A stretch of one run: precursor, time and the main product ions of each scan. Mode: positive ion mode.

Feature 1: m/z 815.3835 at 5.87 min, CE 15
50-100%: m/z 274.0893 344.7239 376.1176 430.2873 466.0742 468.9491 541.9977 564.6476 651.6434 770.7371

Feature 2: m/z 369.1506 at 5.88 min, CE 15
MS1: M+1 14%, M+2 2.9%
50-100%: m/z 141.0674 196.0778 218.0392 232.8766 269.0953
15-50%: m/z 125.0253 182.0566 219.7846 244.1294 369.1559

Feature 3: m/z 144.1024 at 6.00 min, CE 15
50-100%: m/z 105.0032 115.0543 128.0557 129.0691 144.1053

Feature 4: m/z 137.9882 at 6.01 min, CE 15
50-100%: m/z 106.7732 128.5988

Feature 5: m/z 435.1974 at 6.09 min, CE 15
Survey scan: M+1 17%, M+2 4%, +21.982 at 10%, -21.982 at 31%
50-100%: m/z 214.0360 241.9388 256.9790 269.9313 327.3591 334.8562
15-50%: m/z 121.0536 186.9291 293.3649 332.9251

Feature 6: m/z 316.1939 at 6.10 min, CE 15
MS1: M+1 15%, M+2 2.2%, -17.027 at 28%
50-100%: m/z 105.0279 133.0108 147.0228 155.0239 157.0353 178.9441 185.0554 211.8766 213.0193 303.0431

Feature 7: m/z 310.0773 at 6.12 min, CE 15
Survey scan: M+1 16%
50-100%: m/z 310.0773
15-50%: m/z 105.0281 121.0528 131.0336 144.0444
4-15%: m/z 122.0570 149.0358 156.0146 156.9861 251.0246

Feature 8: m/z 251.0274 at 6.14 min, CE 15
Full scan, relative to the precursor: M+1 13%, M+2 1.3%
50-100%: m/z 115.0094 149.8459 178.9996 181.0303 195.1099 238.0788
15-50%: m/z 131.0373 151.8615 173.0287 206.0089

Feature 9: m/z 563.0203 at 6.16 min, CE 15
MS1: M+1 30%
50-100%: m/z 389.0746
15-50%: m/z 387.0623
4-15%: m/z 390.0697 390.0791 563.0136 563.0237
0-4%: m/z 198.9461 528.0407

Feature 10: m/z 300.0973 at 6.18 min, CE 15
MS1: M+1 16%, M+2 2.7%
50-100%: m/z 144.0443 300.0983
15-50%: m/z 139.0550 214.0805 241.0434
4-15%: m/z 124.9316 145.0467 171.9942 213.8117 287.8715

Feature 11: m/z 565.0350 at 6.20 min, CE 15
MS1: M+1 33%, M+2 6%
50-100%: m/z 202.8826 312.0923 314.9684 346.9518 388.9715 404.2595 495.3580 562.7209 565.0280 565.0421

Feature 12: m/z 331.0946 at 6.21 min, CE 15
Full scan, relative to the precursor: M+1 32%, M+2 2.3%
50-100%: m/z 131.0345 135.0280 173.0645 191.0661 219.0502
15-50%: m/z 107.0451 117.0234 119.0394 121.0181 183.0449

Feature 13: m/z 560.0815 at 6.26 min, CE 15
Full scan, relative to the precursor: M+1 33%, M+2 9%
50-100%: m/z 295.0874 331.0920
15-50%: m/z 253.0929 254.1005 265.0884 277.0845 283.0911 301.0970 302.0972 313.0907

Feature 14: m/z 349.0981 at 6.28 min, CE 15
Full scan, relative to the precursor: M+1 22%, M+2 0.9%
50-100%: m/z 119.0386 124.1001 135.0264 143.0201 145.0067 155.0207 157.0435 183.0419 286.9889 289.9912

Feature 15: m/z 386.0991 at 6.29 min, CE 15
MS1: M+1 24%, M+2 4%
50-100%: m/z 135.0668 152.1679 189.9939 210.9006 235.0296 251.0804
15-50%: m/z 117.0113 236.0390 284.0204 287.0526

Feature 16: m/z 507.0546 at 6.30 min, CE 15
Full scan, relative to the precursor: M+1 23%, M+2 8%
50-100%: m/z 133.0261 198.0570 199.0083 255.1075 269.9895 330.9793 331.7063 419.2742 484.6516 499.6602

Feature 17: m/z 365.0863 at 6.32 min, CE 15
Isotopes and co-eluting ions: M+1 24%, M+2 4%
50-100%: m/z 116.9476 125.8953 143.0295 194.9927 237.1978 256.0058 282.9094 301.1018 310.0757 319.1787

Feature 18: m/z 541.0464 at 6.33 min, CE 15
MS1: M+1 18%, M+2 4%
50-100%: m/z 151.0153 185.0600 243.0763 254.0950 271.3084 329.0772 331.0904 347.0827 446.0224 473.4760

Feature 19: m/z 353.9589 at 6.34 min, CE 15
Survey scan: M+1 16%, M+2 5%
50-100%: m/z 188.9794 274.0330
15-50%: m/z 142.9909 160.9951
4-15%: m/z 119.0028 146.9839 153.0482 165.0260 252.9734 275.0332

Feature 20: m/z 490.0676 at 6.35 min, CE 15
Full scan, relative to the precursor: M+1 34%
50-100%: m/z 490.0688
15-50%: m/z 317.0021
4-15%: m/z 112.9789 135.0620 137.0433 253.0954 314.9883 365.0855 375.8192 432.8235

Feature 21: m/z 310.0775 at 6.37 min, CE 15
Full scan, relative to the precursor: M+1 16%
50-100%: m/z 121.0540 144.0448 310.0762
15-50%: m/z 107.0068 107.0438 109.0586 131.0325 149.0363 172.9863 186.0159

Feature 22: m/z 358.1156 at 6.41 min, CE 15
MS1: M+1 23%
50-100%: m/z 143.0227 165.0619 182.0323 199.9702 211.9046 256.0373 273.0090 275.9359 310.0805 321.0789

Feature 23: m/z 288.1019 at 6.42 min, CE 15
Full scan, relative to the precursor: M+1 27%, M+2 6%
50-100%: m/z 115.0100 123.0703 157.0399 174.0559
15-50%: m/z 105.0275 107.9801 141.9635 145.0309 147.0197 288.1014

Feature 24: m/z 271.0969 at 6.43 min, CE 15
50-100%: m/z 100.0101 119.0171 123.0678 146.9323 159.0185 184.0455 190.9478 211.0581 227.0817 251.0818

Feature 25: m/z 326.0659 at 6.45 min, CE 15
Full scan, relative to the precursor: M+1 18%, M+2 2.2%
50-100%: m/z 165.0255 183.0287
4-15%: m/z 108.9847 166.0276 184.0319 267.0120 326.0640
0-4%: m/z 144.0453 267.0193

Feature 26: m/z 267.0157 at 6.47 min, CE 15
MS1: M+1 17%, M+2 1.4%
50-100%: m/z 109.0537 127.0023 131.0338 155.0244 157.0379 173.9371 174.9159 223.0824 237.0740 251.9444

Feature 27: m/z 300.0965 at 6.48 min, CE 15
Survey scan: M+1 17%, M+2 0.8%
50-100%: m/z 131.0345 157.0559 194.0430 240.0897 243.0567
15-50%: m/z 121.0412 132.0435 151.9216 185.0316 291.9313

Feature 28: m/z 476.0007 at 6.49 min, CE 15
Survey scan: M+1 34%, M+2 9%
50-100%: m/z 141.0174 145.0436 168.9991 170.0000 287.0193 287.0302 300.0413
15-50%: m/z 171.0101 211.2505 214.9838

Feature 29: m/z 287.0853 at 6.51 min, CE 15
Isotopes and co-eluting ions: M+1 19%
50-100%: m/z 145.0449 229.0669 287.0860
15-50%: m/z 105.0269 119.0401 131.0330 145.0070 159.0188 187.0375 230.0693

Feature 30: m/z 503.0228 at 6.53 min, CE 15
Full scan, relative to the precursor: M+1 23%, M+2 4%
50-100%: m/z 127.0599 476.5453 503.0222
15-50%: m/z 114.0212 119.0008 176.9028 354.3362 377.1563 404.1472 459.2478

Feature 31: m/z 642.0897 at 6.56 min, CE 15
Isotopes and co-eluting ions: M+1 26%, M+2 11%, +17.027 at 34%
50-100%: m/z 166.0832 253.1991 311.3860 412.2825
15-50%: m/z 201.1619 307.2393 419.3437 428.1392 581.2327 601.2109

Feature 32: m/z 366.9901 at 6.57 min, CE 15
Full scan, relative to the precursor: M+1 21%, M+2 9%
50-100%: m/z 157.0987 158.9131 187.0987 191.9969 203.0696 239.0859 262.1265 267.1730 268.1514 309.9436

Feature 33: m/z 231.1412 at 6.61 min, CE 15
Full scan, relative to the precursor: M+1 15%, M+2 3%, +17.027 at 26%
50-100%: m/z 131.9928
4-15%: m/z 103.0547 117.0554 128.0589 132.9693 134.8940 156.0914 177.0540 217.1588 218.0682

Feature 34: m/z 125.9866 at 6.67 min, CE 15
50-100%: m/z 107.7208

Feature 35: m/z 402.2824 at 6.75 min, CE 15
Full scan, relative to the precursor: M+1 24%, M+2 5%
50-100%: m/z 402.2843
15-50%: m/z 129.0699 163.0414 200.0043 206.0058 214.1420 255.1746 322.0117 322.1384 330.2140

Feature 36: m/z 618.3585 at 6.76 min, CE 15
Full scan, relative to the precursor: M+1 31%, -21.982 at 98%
50-100%: m/z 618.3493
15-50%: m/z 134.0609 244.0741 265.0840 445.2309 467.1293 506.9609 589.5358 603.1843 618.3652

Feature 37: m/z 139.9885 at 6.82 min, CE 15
50-100%: m/z 115.0551

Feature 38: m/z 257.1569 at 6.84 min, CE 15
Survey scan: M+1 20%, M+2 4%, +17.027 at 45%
50-100%: m/z 113.8742 126.0954 162.0921 169.1050 182.9874 195.1079 224.7441 235.8541 253.2058 254.1685

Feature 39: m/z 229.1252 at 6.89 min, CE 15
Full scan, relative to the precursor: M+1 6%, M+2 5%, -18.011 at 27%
50-100%: m/z 100.9571 147.0563 155.1812 170.0775 176.0854
15-50%: m/z 151.8042 152.0601 160.1275 169.1033 200.0631

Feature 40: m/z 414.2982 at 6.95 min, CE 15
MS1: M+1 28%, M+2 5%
50-100%: m/z 136.1209 147.1127 147.1178 162.1374 216.1794 225.1670 299.8272 339.2715 340.2745 375.2526

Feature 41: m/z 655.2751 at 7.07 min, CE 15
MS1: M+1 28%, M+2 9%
50-100%: m/z 655.2724
15-50%: m/z 311.8241 568.8386
4-15%: m/z 273.2897 315.8350 368.4544 446.9315 465.7334 493.3595 522.7377

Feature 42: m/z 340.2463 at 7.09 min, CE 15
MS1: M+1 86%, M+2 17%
50-100%: m/z 129.0698 131.0863 132.9924 161.1333 179.1395 182.0544 193.1330 240.1931 303.0297 340.2443

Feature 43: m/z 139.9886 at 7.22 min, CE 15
50-100%: m/z 102.0533 112.8719

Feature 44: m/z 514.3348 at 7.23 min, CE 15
50-100%: m/z 266.8020 347.3313 476.3847
15-50%: m/z 158.9649 160.9672 293.2041 324.9499 326.2155 341.2759 408.2722

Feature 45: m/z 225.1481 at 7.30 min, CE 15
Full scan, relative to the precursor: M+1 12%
50-100%: m/z 158.0556 163.8061 177.0933 210.1221 225.1458
15-50%: m/z 101.0527 107.0493 135.9979 162.0654 170.0497

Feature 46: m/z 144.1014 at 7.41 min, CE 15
50-100%: m/z 139.9940 144.1036
15-50%: m/z 104.8886

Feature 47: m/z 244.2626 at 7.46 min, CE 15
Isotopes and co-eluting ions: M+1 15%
50-100%: m/z 141.0700 158.0743 202.0961 204.0846 208.9070
15-50%: m/z 116.9490 157.1022 165.0380 211.1464 227.1457

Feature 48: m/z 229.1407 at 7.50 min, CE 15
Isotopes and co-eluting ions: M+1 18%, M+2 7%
50-100%: m/z 171.0413 229.1430
15-50%: m/z 115.9698 166.0618

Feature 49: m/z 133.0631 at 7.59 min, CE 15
50-100%: m/z 104.9540

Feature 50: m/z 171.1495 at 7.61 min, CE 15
50-100%: m/z 117.0838 140.0683 156.9856
15-50%: m/z 123.9743 127.9701 131.0916 132.0803 153.0726 153.9093 169.0837

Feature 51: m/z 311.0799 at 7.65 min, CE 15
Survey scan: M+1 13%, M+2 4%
50-100%: m/z 156.0785 311.0773
15-50%: m/z 108.0427 155.0119 156.0113 205.9232 209.9191 245.1054 246.1541 260.0926

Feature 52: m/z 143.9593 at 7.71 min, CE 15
50-100%: m/z 103.5404 104.8521 126.2030
15-50%: m/z 101.1130 108.5605 110.5870 113.2861 121.9884 131.2774 131.4796

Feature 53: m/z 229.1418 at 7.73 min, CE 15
50-100%: m/z 103.0145 115.8221
15-50%: m/z 105.0692 146.9927

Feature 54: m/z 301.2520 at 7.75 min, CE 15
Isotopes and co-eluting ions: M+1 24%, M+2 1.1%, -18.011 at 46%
50-100%: m/z 108.0403 168.8155 169.1537 173.1343 177.8579 180.0431 207.1229 238.7362 285.9791 286.1855

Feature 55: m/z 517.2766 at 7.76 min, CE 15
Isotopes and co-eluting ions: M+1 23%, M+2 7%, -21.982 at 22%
50-100%: m/z 131.8578 161.8194 268.1659 313.3706 341.2430 385.0569 425.6677 444.6553 474.7255 515.5165

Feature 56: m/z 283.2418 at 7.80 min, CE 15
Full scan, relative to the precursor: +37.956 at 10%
50-100%: m/z 131.8824 184.9054 189.0936 210.1248 251.1957 253.0635

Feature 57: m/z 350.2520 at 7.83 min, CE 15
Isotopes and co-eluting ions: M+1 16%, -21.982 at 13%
50-100%: m/z 109.0309 202.2527 209.1043 213.0409 232.8919 279.7899 284.1669 289.0652 323.9702 334.0387

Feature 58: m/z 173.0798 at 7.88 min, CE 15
50-100%: m/z 101.2679 134.0582 158.0924

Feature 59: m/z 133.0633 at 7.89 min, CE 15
50-100%: m/z 106.0415

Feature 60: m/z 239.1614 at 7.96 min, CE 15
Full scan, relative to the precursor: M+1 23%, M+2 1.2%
50-100%: m/z 139.0872 162.3344 189.6608 209.1209

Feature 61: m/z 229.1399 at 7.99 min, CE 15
50-100%: m/z 101.9075 101.9963 104.9551 106.1046 154.0810 167.0831 198.7946 201.2424 208.7935 210.9211

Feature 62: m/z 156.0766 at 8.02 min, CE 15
50-100%: m/z 116.0505 141.0530
15-50%: m/z 116.0549

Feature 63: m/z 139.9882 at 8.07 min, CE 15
50-100%: m/z 111.1405 117.9034 122.9999 125.8609 130.0436 137.8605

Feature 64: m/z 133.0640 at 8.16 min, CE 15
50-100%: m/z 117.9605

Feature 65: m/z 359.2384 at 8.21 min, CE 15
50-100%: m/z 226.0157 258.0595 310.1296 318.1830 359.2374
15-50%: m/z 144.0798 151.9969 153.0699 276.8570 327.2670

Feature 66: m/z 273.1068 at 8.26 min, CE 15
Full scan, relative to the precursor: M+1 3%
50-100%: m/z 194.9956 222.0783 241.1010

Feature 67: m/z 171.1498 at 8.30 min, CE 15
50-100%: m/z 169.0861
15-50%: m/z 130.0661 132.0318 133.0641

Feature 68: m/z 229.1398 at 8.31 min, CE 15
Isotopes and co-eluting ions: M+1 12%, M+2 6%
50-100%: m/z 118.9689 167.0035 229.1437
15-50%: m/z 101.9652 170.0697

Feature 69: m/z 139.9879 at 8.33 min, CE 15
50-100%: m/z 112.9052 114.9132 115.9171 117.1241 118.9969 119.8862 121.0016 135.0943

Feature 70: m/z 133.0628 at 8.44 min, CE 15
50-100%: m/z 132.0540

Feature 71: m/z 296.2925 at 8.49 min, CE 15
50-100%: m/z 121.0651 174.8636 178.0735 206.0949 251.2050 263.9581 288.0364 296.2882
15-50%: m/z 157.0998 225.1537

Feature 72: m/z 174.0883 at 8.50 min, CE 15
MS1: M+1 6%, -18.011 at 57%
50-100%: m/z 116.0629 145.0864 158.1512 161.1185

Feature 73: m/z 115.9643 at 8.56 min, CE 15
50-100%: m/z 101.7358 108.5702

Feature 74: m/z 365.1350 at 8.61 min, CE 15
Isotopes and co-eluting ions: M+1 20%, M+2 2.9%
50-100%: m/z 155.1888 365.1350
15-50%: m/z 190.0612 206.1747 210.8510 219.7723 268.1491 268.7101 276.9999 319.3134

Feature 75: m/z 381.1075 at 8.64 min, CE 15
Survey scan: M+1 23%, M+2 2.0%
50-100%: m/z 267.9745 291.2074
15-50%: m/z 246.7609 252.0386 296.1108 361.9036

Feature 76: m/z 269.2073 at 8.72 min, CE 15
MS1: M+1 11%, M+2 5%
50-100%: m/z 170.8597 249.1765 263.5742

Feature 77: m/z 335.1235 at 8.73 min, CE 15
50-100%: m/z 180.8657 301.0494

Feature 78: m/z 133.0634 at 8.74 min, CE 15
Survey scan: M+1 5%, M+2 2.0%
50-100%: m/z 126.9598

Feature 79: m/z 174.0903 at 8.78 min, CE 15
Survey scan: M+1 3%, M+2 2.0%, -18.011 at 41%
50-100%: m/z 103.2880 145.0890
15-50%: m/z 135.0724

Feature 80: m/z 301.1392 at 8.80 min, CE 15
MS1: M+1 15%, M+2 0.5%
50-100%: m/z 106.9446 152.9831 165.8055 169.0800 179.9035 195.9973 203.2099 211.1431 254.9336 264.1685

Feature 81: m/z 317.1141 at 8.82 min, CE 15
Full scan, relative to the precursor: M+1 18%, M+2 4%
50-100%: m/z 264.0907 292.3338 301.1082
15-50%: m/z 116.0492 121.1000 137.0050 138.9762 140.9159 216.8852 277.2103

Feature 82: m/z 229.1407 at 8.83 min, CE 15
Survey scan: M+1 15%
50-100%: m/z 128.8938 155.0834 160.8601 184.1136
15-50%: m/z 192.8706 198.1234 215.0754 229.1444

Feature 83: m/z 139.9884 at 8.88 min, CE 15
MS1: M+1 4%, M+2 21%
50-100%: m/z 116.3447 122.2790
15-50%: m/z 104.9359 106.5619 112.8049 121.6678 124.1628 134.1621 135.2427

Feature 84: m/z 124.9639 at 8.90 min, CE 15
50-100%: m/z 121.2120

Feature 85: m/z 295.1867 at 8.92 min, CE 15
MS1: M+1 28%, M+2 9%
50-100%: m/z 108.0862 109.9340 129.1461 143.1093 191.8340 192.1519 200.7739 204.0968 206.0760 227.8282

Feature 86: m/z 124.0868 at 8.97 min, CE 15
50-100%: m/z 116.7860

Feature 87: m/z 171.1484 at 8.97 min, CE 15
50-100%: m/z 127.0401 157.9213
15-50%: m/z 133.2759

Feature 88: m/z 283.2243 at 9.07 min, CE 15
50-100%: m/z 135.9986
15-50%: m/z 118.9788 126.9880 170.9902 195.0515 229.1638 241.1023 265.8126 278.8423

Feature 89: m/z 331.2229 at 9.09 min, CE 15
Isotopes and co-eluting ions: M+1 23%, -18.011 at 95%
50-100%: m/z 120.0854 256.2055 272.2246 293.2865 295.3400

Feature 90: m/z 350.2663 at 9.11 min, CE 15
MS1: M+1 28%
50-100%: m/z 165.0205 173.0068 199.0260 224.0738 250.0693 288.1476 293.1663 310.1623 311.7981 342.6905

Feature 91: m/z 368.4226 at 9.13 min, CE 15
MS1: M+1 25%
50-100%: m/z 205.1024 242.2983 247.9548 334.1342 351.0926 366.1888 368.4245
15-50%: m/z 214.1389 276.1204 368.4188

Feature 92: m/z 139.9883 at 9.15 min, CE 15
50-100%: m/z 123.0443 123.0787 125.0907 135.1614
15-50%: m/z 100.9372

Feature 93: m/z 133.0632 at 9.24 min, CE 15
50-100%: m/z 121.1124 124.7127 133.0620

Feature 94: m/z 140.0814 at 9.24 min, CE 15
50-100%: m/z 122.0714 122.2143

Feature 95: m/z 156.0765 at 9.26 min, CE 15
50-100%: m/z 107.8473 121.8922 122.0945 122.8575 124.9434 139.9964 142.0671 143.0692 156.0802
15-50%: m/z 133.9116

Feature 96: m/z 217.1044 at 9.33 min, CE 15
50-100%: m/z 109.9300 180.0760 217.1033
15-50%: m/z 128.0609 135.0801 149.0946 165.1140 174.0959 177.0934 205.8413

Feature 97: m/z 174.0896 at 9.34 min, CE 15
50-100%: m/z 119.0867 158.0983
15-50%: m/z 133.0521 133.0628 164.0961

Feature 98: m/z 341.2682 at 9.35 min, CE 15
50-100%: m/z 341.2699
15-50%: m/z 240.2376 241.2408 333.1857
4-15%: m/z 100.0578 127.0314 128.8730 215.9464 218.8712 260.7227

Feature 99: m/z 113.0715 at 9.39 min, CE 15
50-100%: m/z 103.9477

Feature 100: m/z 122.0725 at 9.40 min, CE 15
50-100%: m/z 105.0312

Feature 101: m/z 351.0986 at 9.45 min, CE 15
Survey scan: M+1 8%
50-100%: m/z 146.0171 162.1256 209.0499 240.1800 242.2464 313.3469 320.8814
15-50%: m/z 162.0677 309.1970 323.9463

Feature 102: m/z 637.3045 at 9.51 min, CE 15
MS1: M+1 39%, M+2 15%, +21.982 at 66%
50-100%: m/z 283.2620
15-50%: m/z 184.8902 255.2305 295.0637 311.2527 389.2098 394.0812 554.8859
4-15%: m/z 297.2426 366.1553

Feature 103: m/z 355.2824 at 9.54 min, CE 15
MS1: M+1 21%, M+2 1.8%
50-100%: m/z 355.2801
15-50%: m/z 138.0530 141.8783 166.0664 186.9798 195.9258 223.1873 229.1725 275.9217 315.8354

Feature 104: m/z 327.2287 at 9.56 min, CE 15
50-100%: m/z 111.0717 195.1026 232.2797 249.8574 280.9512 286.9507 315.3400

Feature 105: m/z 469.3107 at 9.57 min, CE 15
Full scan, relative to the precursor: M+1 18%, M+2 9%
50-100%: m/z 308.7941 425.2897
15-50%: m/z 138.1757 156.8896 224.0368 279.3269 371.2880 416.7593 421.2600

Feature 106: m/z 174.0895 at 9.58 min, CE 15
50-100%: m/z 132.0570 133.0661 134.0710 144.0583 146.0699
15-50%: m/z 133.0591 174.0895

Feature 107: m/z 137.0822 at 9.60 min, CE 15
50-100%: m/z 102.9802 104.0816 105.0336 105.9107 114.0379 114.1184 118.9873 123.0561 129.9995 133.1288

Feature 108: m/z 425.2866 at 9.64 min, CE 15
50-100%: m/z 173.8741
15-50%: m/z 117.1005 125.0277 268.9066 307.2488 311.9813 332.9948 353.1498

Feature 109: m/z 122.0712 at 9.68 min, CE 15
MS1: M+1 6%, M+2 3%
50-100%: m/z 121.0872

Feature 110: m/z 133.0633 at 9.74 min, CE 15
50-100%: m/z 133.0607
15-50%: m/z 105.0525 107.0476 120.0810 133.0656

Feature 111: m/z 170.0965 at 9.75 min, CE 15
50-100%: m/z 133.0651

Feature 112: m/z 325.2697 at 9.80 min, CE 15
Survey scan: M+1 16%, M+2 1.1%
50-100%: m/z 111.0458 156.0766 273.1490
15-50%: m/z 119.0857 131.0853 152.0628 211.0009 253.1396 267.1732 325.2691

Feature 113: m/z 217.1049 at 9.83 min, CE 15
50-100%: m/z 115.9366 128.0637 153.9931 175.1125 177.0462 191.1100
15-50%: m/z 107.0480 144.0419 175.0558

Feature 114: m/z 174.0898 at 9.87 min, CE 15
50-100%: m/z 105.0451 114.1246 133.0628
15-50%: m/z 127.0519 133.0681 134.0621 142.0761 144.0809

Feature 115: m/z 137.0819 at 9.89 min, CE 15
50-100%: m/z 104.9953 109.1444 122.0713 132.9901
15-50%: m/z 121.0530

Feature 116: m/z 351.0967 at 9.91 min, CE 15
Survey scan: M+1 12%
50-100%: m/z 115.0519 167.1525 168.1336 173.8942 181.8570 219.2419 251.8097 262.2457 309.7747 348.3806

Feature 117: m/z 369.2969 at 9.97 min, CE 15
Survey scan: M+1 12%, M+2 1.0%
50-100%: m/z 238.1233 302.7487 369.2953
15-50%: m/z 135.1189 168.0377 187.1130 256.2002 269.2688 289.9987 350.8617

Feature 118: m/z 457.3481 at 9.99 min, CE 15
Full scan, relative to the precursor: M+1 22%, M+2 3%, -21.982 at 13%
50-100%: m/z 407.8207 457.3516
15-50%: m/z 165.0203 342.1696

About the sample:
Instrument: Waters SYNAPT G2-S
